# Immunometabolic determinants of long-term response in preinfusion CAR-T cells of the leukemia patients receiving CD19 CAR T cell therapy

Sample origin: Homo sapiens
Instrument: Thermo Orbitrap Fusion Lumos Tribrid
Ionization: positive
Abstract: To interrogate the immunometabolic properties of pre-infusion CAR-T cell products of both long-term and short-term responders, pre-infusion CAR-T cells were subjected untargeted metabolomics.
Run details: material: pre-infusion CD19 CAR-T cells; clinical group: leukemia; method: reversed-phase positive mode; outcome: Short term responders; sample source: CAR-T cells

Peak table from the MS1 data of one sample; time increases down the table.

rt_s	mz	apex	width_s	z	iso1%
122	159.028	1.2e6	8	-	-
123	113.107	7.9e5	9	-	-
123	169.061	2.1e5	66	-	-
123	140.070	1.9e5	5	-	-
123	120.056	1.7e5	134	-	-
123	138.043	1.7e5	6	-	-
123	132.037	4.6e5	3	-	-
124	227.219	5.0e5	132	-	-
124	224.068	3.3e5	6	-	-
124	348.956	2.0e5	12	-	-
124	137.132	1.2e6	6	-	-
124	281.012	3.4e5	9	-	-
124	205.981	2.6e5	8	-	-
125	141.015	1.0e6	4	-	-
125	296.984	3.4e5	8	-	-
125	133.043	2.5e5	5	-	-
125	529.035	2.1e5	6	-	-
126	241.023	5.6e5	10	-	-
126	113.020	3.2e5	7	-	-
126	235.015	3.2e5	6	-	-
126	259.034	2.3e5	6	-	-
126	627.110	2.2e5	4	-	-
126	112.014	2.2e5	5	-	-
126	223.992	2.2e5	9	-	-
126	216.033	2.1e5	5	-	-
126	142.021	2.1e5	3	-	-
126	185.190	1.9e5	51	-	-
126	140.070	1.7e5	4	-	-
126	446.023	1.3e6	6	-	-
126	417.070	1.2e6	5	1	16
126	197.059	1.2e6	6	-	-
126	137.132	1.2e6	3	-	-
126	132.037	1.0e6	6	-	-
126	179.049	1.0e6	6	1	11
126	126.136	9.4e5	12	-	-
126	295.977	9.3e5	8	-	-
126	447.030	8.9e5	6	1	22
126	160.032	5.3e5	8	-	-
126	151.054	5.1e5	6	-	-
126	140.009	4.9e5	6	-	-
126	415.094	4.7e5	5	-	-
126	431.059	4.6e5	5	-	-
126	437.028	4.3e5	5	-	-
126	218.035	4.1e5	6	-	-
126	130.024	3.7e5	6	-	-
126	267.023	3.7e5	8	-	-
126	292.005	2.5e5	7	-	-
126	150.048	2.1e5	6	-	-
126	376.096	1.9e5	23	-	-
127	402.033	5.2e5	5	-	-
127	114.026	2.4e5	7	-	-
127	439.051	1.8e5	7	-	-
127	131.031	8.4e5	7	-	-
127	129.018	3.1e5	7	-	-
128	215.016	8.1e5	6	-	-
128	210.061	3.6e5	6	-	-
128	127.039	8.5e5	3	-	-
128	178.285	3.2e5	5	-	-
129	114.055	6.0e5	12	-	-
130	135.945	8.7e5	6	-	-
131	125.036	7.8e5	41	-	-
131	178.283	3.3e5	12	-	-
131	140.070	1.8e5	5	-	-
132	137.132	1.1e6	5	-	-
132	121.065	1.9e5	121	-	-
133	129.066	6.9e5	32	-	-
134	152.032	2.4e5	5	-	-
135	137.132	1.2e6	5	-	-
135	127.039	9.8e5	10	-	-
135	124.039	8.3e5	7	1	11
135	160.116	1.8e5	121	-	-
136	202.089	1.7e5	45	-	-
137	178.286	3.3e5	4	-	-
137	224.068	2.9e5	11	-	-
138	113.034	9.3e5	14	-	-
138	123.117	3.4e5	9	-	-
139	111.117	2.0e5	153	-	-
140	245.230	1.2e6	132	-	-
140	113.107	7.9e5	14	-	-
141	107.086	3.1e5	188	-	-
141	225.067	2.0e5	12	-	-
141	285.027	1.8e5	109	-	-
141	118.943	9.9e5	58	-	-
141	111.055	5.4e5	151	-	-
141	137.071	2.3e5	89	-	-
141	138.136	1.8e5	141	-	-
142	124.039	8.6e5	4	-	-
143	135.945	1.0e6	19	-	-
143	129.066	5.9e5	4	-	-
144	137.132	1.2e6	8	-	-
145	131.052	3.5e5	15	-	-
147	116.966	8.2e5	50	-	-
147	114.055	6.5e5	12	-	-
148	113.107	8.5e5	11	-	-
148	140.071	1.9e5	37	-	-
150	137.132	1.2e6	6	-	-
150	224.068	3.1e5	9	-	-
150	471.441	1.8e5	20	-	-
150	123.117	3.4e5	79	-	-
151	127.039	9.5e5	5	1	11
151	136.953	4.3e5	131	-	-
151	193.122	1.9e5	156	-	-
151	124.039	7.8e5	10	-	-
151	184.969	3.1e5	30	-	-
153	113.034	8.5e5	2	-	-
153	131.052	3.2e5	17	-	-
153	154.131	1.7e5	101	-	-
153	102.970	3.9e5	52	-	-
154	137.132	1.1e6	6	-	-
154	136.076	4.8e5	4	-	-
154	213.923	2.2e5	22	-	-
155	135.945	1.0e6	8	-	-
155	226.060	1.7e5	25	-	-
156	127.039	8.9e5	3	-	-
157	183.085	3.0e5	8	-	-
157	371.066	2.1e5	46	-	-
157	113.107	8.2e5	7	-	-
157	241.198	8.0e5	193	-	-
157	124.039	7.5e5	2	-	-
157	187.108	3.7e5	206	-	-
158	137.132	1.1e6	4	-	-
158	135.945	8.7e5	4	-	-
158	130.050	7.2e5	5	-	-
158	104.042	4.5e5	2	-	-
158	105.048	1.0e6	2	-	-
158	178.283	3.3e5	5	-	-
160	124.039	7.4e5	2	-	-
160	202.033	3.0e5	10	-	-
160	274.955	2.0e5	11	-	-
160	268.978	9.8e5	181	-	-
160	181.026	7.8e5	6	-	-
160	239.987	3.7e5	10	-	-
161	227.022	1.3e6	135	-	-
161	201.991	6.6e5	9	-	-
161	359.064	3.4e5	74	-	-
161	213.029	1.9e5	9	-	-
161	185.034	8.4e5	11	-	-
161	316.033	7.3e5	9	-	-
161	202.997	6.6e5	10	-	-
161	129.066	6.4e5	28	-	-
161	155.045	1.7e5	117	-	-
162	145.041	7.4e5	9	-	-
162	211.033	5.4e5	11	-	-
162	267.080	5.3e5	8	1	17
162	191.034	3.4e5	11	-	-
162	218.005	2.0e5	8	-	-
162	194.989	2.0e5	10	-	-
162	193.023	2.0e5	11	-	-
162	202.088	1.8e5	12	-	-
163	137.132	1.2e6	9	-	-
163	222.984	9.8e5	10	-	-
163	103.036	7.7e5	6	-	-
163	282.051	5.9e5	88	-	-
163	287.079	5.7e5	8	-	-
163	305.090	3.5e5	8	-	-
163	381.035	3.1e5	10	-	-
163	142.050	3.0e5	189	-	-
163	395.999	3.0e5	9	-	-
163	211.992	3.0e5	9	-	-
163	367.046	2.7e5	10	-	-
163	184.028	2.6e5	10	-	-
163	300.080	2.1e5	5	-	-
163	305.041	1.9e5	6	-	-
163	420.074	6.9e5	7	1	16
163	179.017	6.6e5	11	-	-
163	183.038	5.7e5	9	-	-
163	202.001	3.6e5	10	-	-
164	299.030	1.2e6	8	-	-
164	289.075	9.7e5	9	-	-
164	167.023	6.0e5	10	-	-
164	405.109	4.6e5	8	-	-
164	178.286	3.0e5	6	-	-
164	298.023	1.9e5	9	-	-
164	135.945	8.5e5	5	-	-
164	307.038	7.6e5	9	1	11
164	207.011	3.5e5	11	-	-
164	197.027	2.2e5	11	-	-
165	139.050	4.4e5	13	-	-
165	221.976	3.4e5	11	-	-
165	284.061	2.5e5	8	-	-
166	130.050	7.7e5	9	-	-
166	165.055	6.0e5	16	1	15
166	147.044	2.1e5	17	-	-
166	136.076	6.1e5	14	-	-
166	125.071	4.0e5	211	-	-
166	123.044	3.8e5	21	-	-
166	153.066	3.4e5	191	-	-
166	138.066	1.8e5	21	-	-
167	125.036	8.0e5	15	-	-
167	135.945	9.9e5	5	-	-
168	149.023	2.2e5	191	-	-
169	113.107	7.5e5	5	-	-
170	127.039	9.9e5	12	-	-
170	114.055	5.6e5	3	-	-
170	224.068	3.5e5	37	-	-
171	228.022	2.2e5	12	-	-
171	431.086	1.8e5	15	-	-
171	131.052	3.0e5	8	-	-
171	286.989	2.7e5	141	-	-
172	137.132	1.1e6	4	-	-
